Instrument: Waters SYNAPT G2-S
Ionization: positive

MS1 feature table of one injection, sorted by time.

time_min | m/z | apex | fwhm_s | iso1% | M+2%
5.99 | 228.228 | 1.4e2 | 4 | - | -
6.00 | 130.960 | 3.2e2 | 4 | - | -
6.00 | 144.075 | 2.6e2 | 18 | - | -
6.00 | 218.924 | 1.6e2 | 7 | - | -
6.00 | 214.134 | 1.6e2 | 4 | - | -
6.01 | 284.237 | 3.0e2 | 5 | - | -
6.01 | 384.269 | 2.3e2 | 8 | - | -
6.01 | 140.990 | 1.8e2 | 5 | - | -
6.02 | 143.954 | 1.9e2 | 5 | - | -
6.02 | 309.935 | 1.6e2 | 6 | - | -
6.02 | 163.034 | 1.4e2 | 11 | - | -
6.02 | 223.904 | 1.2e2 | 4 | - | -
6.02 | 109.962 | 1.2e2 | 20 | - | -
6.02 | 100.925 | 9.3e1 | 7 | - | -
6.03 | 103.948 | 1.6e2 | 3 | - | -
6.03 | 211.090 | 8.9e1 | 15 | - | -
6.04 | 157.998 | 3.5e2 | 6 | - | -
6.04 | 197.124 | 2.5e2 | 5 | - | -
6.04 | 177.123 | 2.4e2 | 3 | - | -
6.04 | 219.053 | 2.1e2 | 4 | - | -
6.04 | 133.060 | 1.8e2 | 9 | - | -
6.04 | 192.137 | 1.6e2 | 7 | - | -
6.05 | 125.979 | 4.0e2 | 5 | - | -
6.05 | 174.124 | 1.8e2 | 8 | - | -
6.05 | 204.115 | 1.7e2 | 10 | - | -
6.05 | 382.281 | 1.2e2 | 7 | - | -
6.06 | 229.100 | 2.8e2 | 13 | - | -
6.06 | 97.954 | 1.9e2 | 8 | - | -
6.06 | 313.906 | 1.8e2 | 6 | - | -
6.06 | 98.978 | 1.8e2 | 9 | - | -
6.06 | 174.145 | 2.8e2 | 6 | - | -
6.10 | 312.327 | 2.8e2 | 9 | - | -
6.10 | 144.987 | 2.7e2 | 4 | - | -
6.10 | 229.138 | 2.2e2 | 18 | - | -
6.10 | 172.972 | 1.8e2 | 20 | - | -
6.10 | 130.057 | 8.8e1 | 7 | - | -
6.11 | 301.078 | 3.5e2 | 9 | - | -
6.11 | 114.963 | 2.7e2 | 10 | - | -
6.11 | 302.077 | 1.6e2 | 11 | - | -
6.11 | 131.998 | 1.4e2 | 13 | - | -
